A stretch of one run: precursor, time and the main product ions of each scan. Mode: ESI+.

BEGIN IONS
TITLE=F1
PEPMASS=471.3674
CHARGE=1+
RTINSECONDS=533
57.0681 213
87.0422 46
99.0395 46
228.1391 8
241.1250 57
425.3183 68
471.3656 999
END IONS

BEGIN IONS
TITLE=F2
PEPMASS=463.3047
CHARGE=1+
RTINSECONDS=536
44.0558 999
55.0518 807
57.0729 53
60.0441 635
233.0680 59
463.3085 129
END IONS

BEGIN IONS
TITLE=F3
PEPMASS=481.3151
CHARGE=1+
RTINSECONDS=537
45.0323 11
59.0481 18
101.0686 7
133.0829 6
353.2633 6
355.2237 35
393.2978 112
394.3026 5
419.3124 151
481.3132 999
END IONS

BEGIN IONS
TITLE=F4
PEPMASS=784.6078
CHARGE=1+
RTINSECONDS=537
100.1113 29
184.0727 183
417.2975 32
428.3107 32
599.4973 31
697.5375 999
697.6624 21
698.5406 72
710.5706 184
711.5714 21
784.6049 46
END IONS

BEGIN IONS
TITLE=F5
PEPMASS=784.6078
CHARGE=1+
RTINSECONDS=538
60.0427 24
70.0651 21
184.0730 270
375.2867 46
393.2990 33
415.2799 49
417.2958 67
438.3957 41
574.4379 34
588.4640 29
681.5391 24
697.5385 999
698.5437 48
710.5691 126
711.5635 21
784.6036 68
END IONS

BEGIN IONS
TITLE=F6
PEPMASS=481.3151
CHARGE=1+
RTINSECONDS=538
57.0313 30
57.0698 40
73.0263 6
111.0034 63
349.1966 70
355.2215 150
355.3712 12
393.2968 165
419.3118 89
419.3856 9
419.5083 10
479.4417 6
481.3081 999
END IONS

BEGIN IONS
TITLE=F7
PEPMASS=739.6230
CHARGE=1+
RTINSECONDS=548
144.1034 26
162.1117 37
236.1476 97
237.1524 42
381.2968 999
382.3008 65
456.3662 77
457.3701 39
474.3793 179
475.3823 163
483.3855 47
500.3912 47
501.3989 92
739.6262 354
END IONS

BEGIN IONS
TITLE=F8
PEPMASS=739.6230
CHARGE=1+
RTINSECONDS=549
57.0700 37
58.0640 66
130.0856 23
132.9951 33
144.1004 28
162.1124 33
236.1487 425
237.1517 186
381.2972 999
456.3669 86
457.3718 100
474.3781 278
475.3805 501
482.3825 148
483.3854 93
500.3942 178
501.3968 151
739.6268 657
END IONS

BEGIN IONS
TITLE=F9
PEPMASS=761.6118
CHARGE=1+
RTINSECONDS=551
69.0678 31
111.1151 36
129.0528 28
163.1469 29
239.2340 33
319.2563 38
393.2953 31
396.3217 35
418.3014 31
461.2508 31
481.3657 36
658.5367 31
673.5380 164
674.5398 999
675.5421 71
687.5724 159
701.5295 24
761.6075 70
END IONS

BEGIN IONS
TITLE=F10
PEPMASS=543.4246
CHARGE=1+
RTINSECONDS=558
45.0329 20
59.0477 50
89.9734 8
97.1018 11
147.0981 21
212.1496 24
265.1654 19
266.1675 8
289.0880 19
313.2729 10
497.3517 11
543.4221 999
END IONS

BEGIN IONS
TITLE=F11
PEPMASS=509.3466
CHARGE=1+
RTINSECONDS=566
57.0678 12
421.3291 135
447.3448 200
448.3430 11
509.3447 999
END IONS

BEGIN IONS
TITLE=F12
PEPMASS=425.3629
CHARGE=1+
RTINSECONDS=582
69.0707 423
71.0840 252
85.0985 874
101.0580 999
END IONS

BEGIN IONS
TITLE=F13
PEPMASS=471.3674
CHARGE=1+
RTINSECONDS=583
57.0675 6
89.0577 58
186.2200 30
381.2960 47
471.3639 999
END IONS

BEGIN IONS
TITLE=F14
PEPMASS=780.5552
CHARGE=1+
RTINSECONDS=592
86.0955 8
184.0732 170
780.5542 999
END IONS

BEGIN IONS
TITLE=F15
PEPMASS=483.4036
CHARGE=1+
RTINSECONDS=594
186.2206 108
210.1159 27
313.2733 10
449.3266 15
481.7982 8
483.4019 999
END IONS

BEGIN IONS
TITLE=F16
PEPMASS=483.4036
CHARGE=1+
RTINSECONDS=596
89.0582 407
130.1566 187
131.1636 124
186.2210 269
340.2313 88
379.3163 79
437.3556 13
483.4003 999
END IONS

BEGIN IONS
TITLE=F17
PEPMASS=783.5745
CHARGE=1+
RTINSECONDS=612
184.0730 952
185.0765 113
783.5735 999
END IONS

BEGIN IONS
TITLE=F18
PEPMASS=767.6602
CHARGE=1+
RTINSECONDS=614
43.0151 121
57.0334 192
60.0427 88
132.0725 122
236.1517 103
263.2352 93
483.3920 86
484.3959 69
487.4038 104
500.3936 80
501.3996 229
502.4132 255
502.4721 106
503.4128 619
503.8417 70
569.4514 119
604.5429 91
767.6592 999
END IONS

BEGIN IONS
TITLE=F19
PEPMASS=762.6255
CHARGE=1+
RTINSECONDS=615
57.0315 232
59.0481 254
81.0305 295
117.0895 159
184.0730 59
322.2805 182
370.2723 78
439.2225 118
576.5027 159
578.8306 33
621.4774 107
622.0715 24
689.7117 109
725.4946 106
727.5457 38
758.4742 55
760.7396 12
762.6188 999
END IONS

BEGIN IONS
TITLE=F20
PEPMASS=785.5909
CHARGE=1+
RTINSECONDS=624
60.0783 45
86.0956 29
115.0731 20
159.1353 20
184.0728 891
185.0768 151
785.5890 999
END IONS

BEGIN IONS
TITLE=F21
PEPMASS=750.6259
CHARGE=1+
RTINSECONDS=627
59.0478 38
131.0689 10
176.1326 19
408.3248 7
573.4020 26
599.4290 13
632.3394 10
707.4105 7
745.8751 8
746.0732 8
750.6235 999
END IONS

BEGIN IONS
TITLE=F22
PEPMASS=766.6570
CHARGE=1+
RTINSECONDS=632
59.0480 22
115.0741 56
117.0883 22
189.1099 24
236.1486 27
315.2836 21
481.2650 21
502.4090 13
521.4531 6
661.7504 5
753.4832 8
761.7593 11
762.4938 8
762.6357 7
766.6562 999
END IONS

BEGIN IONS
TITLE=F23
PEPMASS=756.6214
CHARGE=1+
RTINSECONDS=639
59.0478 765
99.0793 219
102.0894 999
135.1037 90
147.0801 523
213.2210 399
233.1739 358
266.1672 349
285.1291 115
299.3073 26
407.2040 111
431.3707 186
615.5393 534
650.4013 555
721.5029 46
756.6130 578
END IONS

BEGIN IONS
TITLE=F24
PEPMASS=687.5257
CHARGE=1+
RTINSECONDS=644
57.0676 30
59.0478 207
60.0429 999
85.0630 73
86.1028 49
99.0769 23
101.0705 153
102.0900 850
117.0901 130
151.1074 42
175.1333 26
257.2524 35
302.2747 29
509.4144 31
530.3763 59
586.4355 49
652.5247 25
670.5172 29
END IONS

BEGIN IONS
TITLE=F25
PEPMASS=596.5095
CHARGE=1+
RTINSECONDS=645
59.0399 261
99.1147 552
115.0734 96
117.1178 39
159.0987 135
159.1379 143
183.2061 90
200.1212 191
219.1548 352
315.2886 59
329.3041 172
500.3902 146
552.8566 358
579.4918 227
596.5079 999
END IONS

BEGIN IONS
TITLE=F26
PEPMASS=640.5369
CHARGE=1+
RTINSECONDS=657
161.1147 131
253.0869 129
360.2533 921
623.5054 232
637.1782 98
640.5362 999
END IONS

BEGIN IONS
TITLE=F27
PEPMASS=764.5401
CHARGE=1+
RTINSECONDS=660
60.0432 434
101.0695 152
102.0901 999
764.5377 326
END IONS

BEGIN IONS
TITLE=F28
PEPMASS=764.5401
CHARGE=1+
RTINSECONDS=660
60.0431 895
101.0697 172
102.0900 999
663.4523 32
END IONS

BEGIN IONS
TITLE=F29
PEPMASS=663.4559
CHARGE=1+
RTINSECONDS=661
57.0682 123
327.0751 23
383.1400 201
384.1429 33
439.2025 567
495.2649 999
496.2664 36
551.3276 102
END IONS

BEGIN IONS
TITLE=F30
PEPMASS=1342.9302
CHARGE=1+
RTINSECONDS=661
607.3927 17
663.4534 743
664.4563 35
680.4807 329
681.4849 38
1325.9010 201
1326.9031 31
1342.9292 999
END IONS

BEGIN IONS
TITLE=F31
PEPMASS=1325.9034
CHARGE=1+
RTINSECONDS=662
139.9320 8
495.2645 6
607.3865 17
663.4527 256
663.7355 6
664.4579 19
1271.8280 7
1325.9028 999
END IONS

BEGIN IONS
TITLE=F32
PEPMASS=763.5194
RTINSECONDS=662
60.0430 428
101.0694 999
102.0899 564
763.5179 347
END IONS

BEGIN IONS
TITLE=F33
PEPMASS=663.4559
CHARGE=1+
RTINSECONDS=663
57.0687 80
327.0771 76
383.1398 300
439.2023 559
439.2480 21
440.2028 34
495.2653 999
496.2707 56
551.3275 109
END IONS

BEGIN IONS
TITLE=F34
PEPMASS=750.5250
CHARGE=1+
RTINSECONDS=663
60.0430 126
88.0747 999
750.5215 465
END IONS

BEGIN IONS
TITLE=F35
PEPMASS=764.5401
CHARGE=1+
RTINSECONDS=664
60.0431 452
101.0695 150
102.0899 999
764.5381 363
END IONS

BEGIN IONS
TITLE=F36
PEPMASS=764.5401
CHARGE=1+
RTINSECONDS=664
60.0430 898
101.0694 163
102.0900 999
END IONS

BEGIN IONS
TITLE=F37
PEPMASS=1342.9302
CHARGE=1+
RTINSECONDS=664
663.4522 890
664.4577 80
680.4800 371
681.4814 60
1325.9041 248
1326.9061 45
1342.9272 999
END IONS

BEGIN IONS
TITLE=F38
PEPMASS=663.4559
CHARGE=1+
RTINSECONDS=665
57.0686 134
307.1078 26
327.0784 57
383.1404 220
439.2028 616
440.2056 40
495.2652 999
496.2694 90
551.3253 115
END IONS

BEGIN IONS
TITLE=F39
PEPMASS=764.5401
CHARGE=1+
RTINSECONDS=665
60.0431 999
101.0696 148
102.0901 896
END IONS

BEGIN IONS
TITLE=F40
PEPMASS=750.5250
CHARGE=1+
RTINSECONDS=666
60.0430 136
88.0747 999
750.5219 336
END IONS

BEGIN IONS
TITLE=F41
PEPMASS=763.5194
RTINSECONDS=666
59.0590 46
60.0433 180
101.0695 999
102.0897 479
763.5148 320
END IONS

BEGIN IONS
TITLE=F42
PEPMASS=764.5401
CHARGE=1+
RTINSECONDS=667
60.0431 337
101.0695 118
102.0900 999
764.5378 292
END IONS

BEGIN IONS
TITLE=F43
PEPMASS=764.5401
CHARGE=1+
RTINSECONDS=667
59.0589 23
60.0431 806
101.0696 219
102.0899 999
END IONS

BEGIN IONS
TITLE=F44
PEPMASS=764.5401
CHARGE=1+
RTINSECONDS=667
60.0432 999
101.0694 125
102.0738 24
102.0898 181
END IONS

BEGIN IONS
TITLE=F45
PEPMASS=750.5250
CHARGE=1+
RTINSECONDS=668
59.0484 31
60.0431 151
88.0749 999
750.5227 283
END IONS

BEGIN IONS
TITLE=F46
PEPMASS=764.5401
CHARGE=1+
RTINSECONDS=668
60.0431 436
101.0696 199
102.0900 999
764.5352 274
END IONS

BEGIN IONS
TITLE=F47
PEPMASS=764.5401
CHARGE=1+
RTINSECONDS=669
60.0432 999
101.0692 132
102.0721 45
102.0897 203
END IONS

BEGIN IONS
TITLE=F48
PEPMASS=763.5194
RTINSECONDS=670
59.0590 50
101.0693 999
102.0904 310
763.5172 326
END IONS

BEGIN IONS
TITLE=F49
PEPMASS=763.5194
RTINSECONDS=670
59.0589 236
60.0430 425
70.0726 29
101.0694 999
102.0751 55
102.0894 63
268.9944 27
END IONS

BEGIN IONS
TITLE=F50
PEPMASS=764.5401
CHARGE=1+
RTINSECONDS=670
59.0593 30
60.0431 425
101.0693 145
102.0900 999
103.0940 44
764.5345 210
END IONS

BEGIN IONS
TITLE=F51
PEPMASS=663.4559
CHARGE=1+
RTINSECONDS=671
57.0684 76
189.1671 72
327.0752 51
383.1410 295
439.2011 593
491.8707 40
495.2647 999
495.5499 20
496.2726 24
551.3270 154
552.3298 34
646.5464 25
END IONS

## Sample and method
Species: Aspergillus christenseniae
Acquired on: 6545 Q-TOF LC/MS
Strain: IBT 22043
Medium: malt extract autolysate agar
Setting: agar plate screening
Data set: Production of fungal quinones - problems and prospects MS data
